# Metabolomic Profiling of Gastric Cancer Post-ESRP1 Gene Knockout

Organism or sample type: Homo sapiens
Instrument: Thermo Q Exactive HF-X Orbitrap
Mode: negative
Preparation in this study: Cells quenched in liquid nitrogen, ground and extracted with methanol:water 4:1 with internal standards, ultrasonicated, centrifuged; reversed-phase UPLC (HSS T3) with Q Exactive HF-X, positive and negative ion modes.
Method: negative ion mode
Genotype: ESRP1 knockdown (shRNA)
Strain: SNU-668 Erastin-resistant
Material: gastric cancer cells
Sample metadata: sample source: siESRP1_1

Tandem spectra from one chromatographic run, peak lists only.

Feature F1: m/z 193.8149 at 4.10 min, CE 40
strong (>30%): 160.8412
medium (5-30%): 158.8457
weak (<5%): 193.8149

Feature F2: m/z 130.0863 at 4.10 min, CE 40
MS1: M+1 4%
strong (>30%): 102.9879 130.0861
medium (5-30%): 59.9859 61.9874 63.9020 103.9890

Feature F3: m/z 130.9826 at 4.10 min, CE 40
strong (>30%): 102.9875 115.9195
medium (5-30%): 103.9876

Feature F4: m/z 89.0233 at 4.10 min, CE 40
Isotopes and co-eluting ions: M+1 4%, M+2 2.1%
strong (>30%): 89.0233
weak (<5%): 71.0125 87.0076

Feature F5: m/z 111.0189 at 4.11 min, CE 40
strong (>30%): 111.0191
medium (5-30%): 69.6057 80.1250 102.1510

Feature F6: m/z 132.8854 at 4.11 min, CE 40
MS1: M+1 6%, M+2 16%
strong (>30%): 132.8853
medium (5-30%): 92.0244 115.9189

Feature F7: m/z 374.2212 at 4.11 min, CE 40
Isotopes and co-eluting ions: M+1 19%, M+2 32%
strong (>30%): 374.2214
weak (<5%): 86.7354 111.5252 146.3671

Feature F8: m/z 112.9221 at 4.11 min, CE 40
strong (>30%): 112.9222
medium (5-30%): 64.6924 86.9933 89.6552 102.9877

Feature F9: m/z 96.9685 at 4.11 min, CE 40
strong (>30%): 78.9579
medium (5-30%): 79.9562

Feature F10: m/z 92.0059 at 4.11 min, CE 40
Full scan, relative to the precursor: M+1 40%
strong (>30%): 50.7198

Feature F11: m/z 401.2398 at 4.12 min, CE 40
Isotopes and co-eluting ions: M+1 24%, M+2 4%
strong (>30%): 61.9872
weak (<5%): 60.3832 80.1466 105.8970

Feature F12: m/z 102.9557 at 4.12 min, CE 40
strong (>30%): 63.6470 68.6578 69.2963 92.9586

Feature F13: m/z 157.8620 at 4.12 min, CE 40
strong (>30%): 102.9876 130.9826
medium (5-30%): 61.9873 70.9978 86.9928 114.9877 125.8717 131.9835 157.8628

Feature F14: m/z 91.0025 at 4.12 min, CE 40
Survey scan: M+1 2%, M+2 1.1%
strong (>30%): 51.7896

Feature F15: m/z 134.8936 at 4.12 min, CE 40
strong (>30%): 134.8932
medium (5-30%): 92.0243 99.9249

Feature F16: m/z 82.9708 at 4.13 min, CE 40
strong (>30%): 50.9888 58.3996 59.8401 59.8472 61.1955 66.1384 66.2247 69.8791 75.5682 80.0680

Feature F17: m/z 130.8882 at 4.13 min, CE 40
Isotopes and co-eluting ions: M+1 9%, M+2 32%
strong (>30%): 130.8883
medium (5-30%): 102.9877
weak (<5%): 103.9886 115.9192

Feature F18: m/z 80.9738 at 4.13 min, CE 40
strong (>30%): 74.3133

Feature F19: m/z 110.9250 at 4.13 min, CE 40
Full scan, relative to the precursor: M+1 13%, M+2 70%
strong (>30%): 110.9248
medium (5-30%): 60.9998 68.9947 104.9788

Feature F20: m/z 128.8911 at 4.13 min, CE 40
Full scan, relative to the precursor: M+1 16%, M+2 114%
strong (>30%): 128.8912
weak (<5%): 61.9879 102.9881

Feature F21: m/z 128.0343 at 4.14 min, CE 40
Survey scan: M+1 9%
strong (>30%): 128.0342
medium (5-30%): 50.9062 61.9651

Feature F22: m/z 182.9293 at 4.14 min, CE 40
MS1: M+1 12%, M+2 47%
strong (>30%): 61.9872 182.9292
weak (<5%): 146.9696

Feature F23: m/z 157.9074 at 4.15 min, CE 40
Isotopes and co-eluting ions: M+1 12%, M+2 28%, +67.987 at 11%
strong (>30%): 102.9876 130.9826
medium (5-30%): 61.9873 70.9977 86.9927 114.9875 125.8723 131.9842 157.9073
weak (<5%): 127.8699

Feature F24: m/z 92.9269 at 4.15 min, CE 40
strong (>30%): 92.9270
medium (5-30%): 91.2343

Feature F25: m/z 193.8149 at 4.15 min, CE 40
strong (>30%): 160.8414
medium (5-30%): 158.8459
weak (<5%): 193.8147

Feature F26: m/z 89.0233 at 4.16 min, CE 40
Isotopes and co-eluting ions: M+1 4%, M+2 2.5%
strong (>30%): 89.0233
weak (<5%): 71.0123 87.0079

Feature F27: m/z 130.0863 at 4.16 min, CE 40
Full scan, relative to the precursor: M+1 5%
strong (>30%): 102.9874 130.0865
medium (5-30%): 85.0653

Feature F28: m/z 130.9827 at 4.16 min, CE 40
strong (>30%): 102.9873 115.9198
medium (5-30%): 103.9893

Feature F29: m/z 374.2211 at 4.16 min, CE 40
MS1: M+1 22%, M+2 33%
strong (>30%): 374.2213
medium (5-30%): 52.9629 293.5717

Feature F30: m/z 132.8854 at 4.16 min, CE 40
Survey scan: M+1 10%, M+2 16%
strong (>30%): 132.8858
medium (5-30%): 92.0236 107.0361 115.9196
weak (<5%): 85.8895 99.9245 104.9850

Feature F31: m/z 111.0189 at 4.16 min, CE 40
strong (>30%): 111.0190
medium (5-30%): 68.9945

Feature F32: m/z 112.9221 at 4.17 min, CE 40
strong (>30%): 112.9219
medium (5-30%): 52.1303 76.4265 80.0574 102.9871

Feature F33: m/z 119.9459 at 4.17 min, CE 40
strong (>30%): 61.9872 92.9588
medium (5-30%): 53.6931 76.9642

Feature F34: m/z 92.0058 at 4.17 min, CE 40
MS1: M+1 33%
strong (>30%): 73.4554

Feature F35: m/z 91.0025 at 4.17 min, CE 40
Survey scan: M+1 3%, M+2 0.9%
strong (>30%): 90.9321 91.0276

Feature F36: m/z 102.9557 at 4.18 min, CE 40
strong (>30%): 72.4643 92.9586

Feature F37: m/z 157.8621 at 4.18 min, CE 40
strong (>30%): 102.9875 130.9825
medium (5-30%): 61.9872 70.9976 86.9926 114.9875 125.8721 131.9844 157.8628

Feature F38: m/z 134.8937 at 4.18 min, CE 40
strong (>30%): 134.8934
medium (5-30%): 92.0242
weak (<5%): 58.8983 92.0133 99.9254

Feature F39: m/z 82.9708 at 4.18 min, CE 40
strong (>30%): 54.0701 59.1839 60.3801 70.9007

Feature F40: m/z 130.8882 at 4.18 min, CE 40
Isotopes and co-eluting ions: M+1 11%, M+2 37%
strong (>30%): 130.8883
medium (5-30%): 102.9875
weak (<5%): 51.9709 80.0686 115.9209

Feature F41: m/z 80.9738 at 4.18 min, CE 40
strong (>30%): 56.6390 60.4338 60.9331 61.4789 63.9081 69.4880 70.2874 70.6324 71.8103 78.3136

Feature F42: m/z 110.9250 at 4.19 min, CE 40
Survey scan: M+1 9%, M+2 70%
strong (>30%): 110.9252
medium (5-30%): 65.0693 68.9940

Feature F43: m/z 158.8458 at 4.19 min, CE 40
strong (>30%): 102.9876 130.9827
medium (5-30%): 61.9872 70.9978 86.9928 114.9875 131.9839 132.9795 158.8449
weak (<5%): 127.8692

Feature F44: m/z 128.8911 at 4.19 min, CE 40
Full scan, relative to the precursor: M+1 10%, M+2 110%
strong (>30%): 128.8912
weak (<5%): 102.9873 109.3672

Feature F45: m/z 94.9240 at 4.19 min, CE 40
strong (>30%): 78.9580 94.9239
medium (5-30%): 79.9564

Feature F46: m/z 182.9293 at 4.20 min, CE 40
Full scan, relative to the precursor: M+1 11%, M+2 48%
strong (>30%): 61.9872 182.9294

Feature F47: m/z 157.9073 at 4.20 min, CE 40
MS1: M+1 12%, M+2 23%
strong (>30%): 102.9876 130.9825
medium (5-30%): 61.9872 70.9978 86.9926 114.9875 125.8722 131.9839 157.9072
weak (<5%): 127.8680

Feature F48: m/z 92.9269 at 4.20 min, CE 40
strong (>30%): 92.9269
medium (5-30%): 93.0325

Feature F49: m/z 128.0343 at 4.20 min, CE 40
strong (>30%): 128.0342
medium (5-30%): 61.9870

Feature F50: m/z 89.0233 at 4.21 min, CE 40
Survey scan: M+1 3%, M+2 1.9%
strong (>30%): 89.0233
weak (<5%): 71.0129 87.0077

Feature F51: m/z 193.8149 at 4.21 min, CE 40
strong (>30%): 160.8413
medium (5-30%): 158.8458
weak (<5%): 193.8147

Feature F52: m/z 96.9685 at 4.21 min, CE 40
strong (>30%): 78.9579
medium (5-30%): 79.9562

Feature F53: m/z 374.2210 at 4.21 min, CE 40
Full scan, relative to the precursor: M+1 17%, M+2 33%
strong (>30%): 374.2222
medium (5-30%): 64.7933 70.3930 78.4184 130.4531 149.2036 216.5144 303.1181

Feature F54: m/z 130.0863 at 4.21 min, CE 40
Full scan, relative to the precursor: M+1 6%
strong (>30%): 102.9874 130.0864
medium (5-30%): 103.9886

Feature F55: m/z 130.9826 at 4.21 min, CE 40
strong (>30%): 102.9875 103.9885 115.9195
medium (5-30%): 55.0387 61.0076

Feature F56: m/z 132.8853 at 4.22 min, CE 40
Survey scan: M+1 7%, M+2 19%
strong (>30%): 132.8858
medium (5-30%): 92.0245 99.9251
weak (<5%): 115.9198

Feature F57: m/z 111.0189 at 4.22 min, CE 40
strong (>30%): 111.0190
medium (5-30%): 54.4597

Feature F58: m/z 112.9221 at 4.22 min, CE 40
strong (>30%): 112.9221
medium (5-30%): 67.9633 80.0661 102.9870

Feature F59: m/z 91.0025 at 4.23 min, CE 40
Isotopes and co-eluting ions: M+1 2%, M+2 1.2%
strong (>30%): 54.3979 61.4651 80.1414

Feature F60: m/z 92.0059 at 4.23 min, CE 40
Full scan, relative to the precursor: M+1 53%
strong (>30%): 62.9012
